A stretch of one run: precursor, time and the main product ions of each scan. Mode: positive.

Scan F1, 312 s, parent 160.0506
No.|mass|relative abundance
1|92.9859|120
2|115.0242|258
3|117.0268|180
4|130.0366|999
5|131.0417|83
6|132.0520|295
7|142.0382|51
8|143.0457|251
9|144.0504|50
10|160.0500|314

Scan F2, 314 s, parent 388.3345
No.|mass|relative abundance
1|88.0422|62
2|114.0594|109
3|130.9741|189
4|132.0732|933
5|133.0784|72
6|148.9850|116
7|150.0870|69
8|283.2480|999
9|284.2519|327
10|388.3355|94

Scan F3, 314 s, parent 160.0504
No.|mass|relative abundance
1|82.9449|73
2|92.9853|280
3|115.0227|225
4|117.0272|278
5|130.0355|999
6|131.0393|128
7|132.0517|316
8|142.0356|77
9|143.0445|221
10|160.0509|279

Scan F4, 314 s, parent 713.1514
No.|mass|relative abundance
1|86.0608|393
2|176.0135|297
3|201.1031|353
4|229.1009|232
5|231.0612|999
6|247.0573|176
7|286.1240|176
8|302.1028|459
9|399.1251|219
10|417.1354|506

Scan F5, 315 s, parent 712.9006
No.|mass|relative abundance
1|86.0606|609
2|129.0733|306
3|176.0132|279
4|201.1031|631
5|229.0993|347
6|231.0608|999
7|258.0909|233
8|284.1477|254
9|302.1027|420
10|417.1368|531

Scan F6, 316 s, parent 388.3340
No.|mass|relative abundance
1|114.0605|99
2|130.9736|58
3|132.0723|624
4|133.0786|97
5|150.0885|71
6|166.9960|54
7|225.0229|99
8|283.2486|999
9|284.2516|193
10|388.3361|110

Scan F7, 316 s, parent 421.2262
No.|mass|relative abundance
1|98.9412|330
2|116.9538|193
3|130.9738|956
4|148.9864|999
5|166.9971|257
6|187.0031|199
7|269.9227|204
8|362.2588|454
9|363.2610|171
10|419.1761|242

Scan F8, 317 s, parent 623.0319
No.|mass|relative abundance
1|331.9438|104
2|393.9624|222
3|413.9703|142
4|415.9651|128
5|455.9825|197
6|475.9891|237
7|477.9855|372
8|540.0038|999
9|558.0145|325
10|623.0325|832

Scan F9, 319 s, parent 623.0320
No.|mass|relative abundance
1|331.9434|109
2|393.9625|228
3|413.9695|124
4|415.9664|126
5|455.9816|181
6|475.9893|244
7|477.9852|372
8|540.0031|999
9|558.0145|298
10|623.0320|857

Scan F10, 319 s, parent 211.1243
No.|mass|relative abundance
1|70.0266|448
2|86.0607|268
3|98.0273|536
4|114.0582|218
5|138.1008|661
6|154.0472|542
7|155.1252|160
8|183.1254|283
9|194.0980|113
10|211.1238|999

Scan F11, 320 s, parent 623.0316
No.|mass|relative abundance
1|331.9432|109
2|393.9628|196
3|413.9705|138
4|415.9662|120
5|455.9832|210
6|475.9895|192
7|477.9851|365
8|540.0039|999
9|558.0140|322
10|623.0325|825

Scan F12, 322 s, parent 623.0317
No.|mass|relative abundance
1|331.9436|153
2|393.9621|239
3|413.9703|170
4|415.9655|181
5|455.9817|221
6|475.9889|221
7|477.9847|386
8|540.0034|999
9|558.0152|314
10|623.0312|785

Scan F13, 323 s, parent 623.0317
No.|mass|relative abundance
1|331.9431|130
2|393.9623|250
3|413.9698|148
4|415.9653|155
5|455.9820|221
6|475.9878|245
7|477.9850|389
8|540.0040|999
9|558.0147|316
10|623.0314|849

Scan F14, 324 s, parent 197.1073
No.|mass|relative abundance
1|70.0260|334
2|72.0409|104
3|98.0267|758
4|124.0830|465
5|141.1117|105
6|153.0391|225
7|154.0477|999
8|155.0452|102
9|169.1101|244
10|197.1065|472

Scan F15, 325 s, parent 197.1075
No.|mass|relative abundance
1|70.0265|502
2|72.0433|248
3|98.0267|800
4|124.0825|618
5|126.0505|111
6|141.1096|180
7|153.0395|220
8|154.0480|999
9|169.1100|345
10|197.1071|345

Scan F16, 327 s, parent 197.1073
No.|mass|relative abundance
1|70.0267|368
2|72.0417|97
3|98.0264|591
4|100.0426|187
5|124.0822|520
6|141.1105|250
7|153.0410|169
8|154.0476|999
9|169.1089|231
10|197.1076|323

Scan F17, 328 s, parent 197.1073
No.|mass|relative abundance
1|70.0268|405
2|72.0426|111
3|98.0263|435
4|100.0416|67
5|124.0830|471
6|152.0816|62
7|153.0422|212
8|154.0476|999
9|169.1097|253
10|197.1072|509

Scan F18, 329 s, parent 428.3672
No.|mass|relative abundance
1|83.0503|47
2|95.0526|47
3|111.0467|35
4|223.0313|42
5|309.2654|999
6|310.2678|342
7|428.3618|139

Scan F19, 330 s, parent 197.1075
No.|mass|relative abundance
1|70.0267|361
2|72.0420|102
3|98.0264|454
4|100.0422|185
5|124.0828|313
6|141.1112|156
7|153.0405|140
8|154.0481|999
9|169.1106|160
10|197.1067|282

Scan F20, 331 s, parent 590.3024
No.|mass|relative abundance
1|244.0665|49
2|311.2832|999
3|312.2853|315
4|313.2879|44
5|510.3474|31
6|511.3440|41
7|547.2832|34

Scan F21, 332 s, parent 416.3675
No.|mass|relative abundance
1|95.0508|32
2|119.0555|21
3|228.9613|27
4|283.2484|813
5|284.2512|237
6|297.2664|999
7|298.2694|284
8|299.2761|32
9|416.3658|142

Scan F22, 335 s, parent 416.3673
No.|mass|relative abundance
1|119.0530|41
2|228.9603|46
3|283.2483|999
4|284.2519|335
5|297.2650|773
6|298.2659|170
7|416.3625|162

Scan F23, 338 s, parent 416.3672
No.|mass|relative abundance
1|88.0406|47
2|114.0608|90
3|132.0732|820
4|133.0773|75
5|150.0858|54
6|283.2492|88
7|297.2676|42
8|311.2823|999
9|312.2877|319
10|416.3659|204

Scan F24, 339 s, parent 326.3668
No.|mass|relative abundance
1|184.1846|35
2|186.1992|277
3|187.2020|22
4|326.3669|999

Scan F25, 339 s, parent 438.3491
No.|mass|relative abundance
1|132.0732|530
2|133.0741|53
3|228.9592|32
4|303.1063|40
5|340.3042|35
6|438.3494|999

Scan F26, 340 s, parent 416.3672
No.|mass|relative abundance
1|88.0409|49
2|114.0595|79
3|132.0730|822
4|133.0773|63
5|150.0855|65
6|283.2485|50
7|311.2815|999
8|312.2850|232
9|313.2925|29
10|416.3665|204

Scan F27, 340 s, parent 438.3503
No.|mass|relative abundance
1|132.0728|836
2|438.3475|999

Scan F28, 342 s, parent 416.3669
No.|mass|relative abundance
1|114.0602|95
2|132.0730|640
3|133.0775|50
4|150.0875|29
5|251.0298|84
6|297.2627|26
7|311.2815|999
8|312.2868|276
9|313.2854|30
10|416.3683|223

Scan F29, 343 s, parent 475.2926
No.|mass|relative abundance
1|147.0898|34
2|251.0296|999
3|252.0343|91
4|253.0337|33
5|307.0957|926
6|308.1011|154
7|309.1040|21
8|363.1614|507
9|364.1656|157
10|419.2258|44

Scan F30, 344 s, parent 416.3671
No.|mass|relative abundance
1|88.0403|28
2|114.0608|101
3|119.0545|42
4|132.0733|898
5|133.0789|29
6|150.0874|96
7|311.2834|999
8|312.2849|260
9|313.2887|35
10|416.3674|208

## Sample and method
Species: Staphylococcus sp.
Acquired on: impact HD
Extract: SPE HLB, 100% MeOH elution
Medium: TSB
Material: culture extract of skin isolate
Setting: human skin isolate
Data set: Human Skin Microbiome Isolates
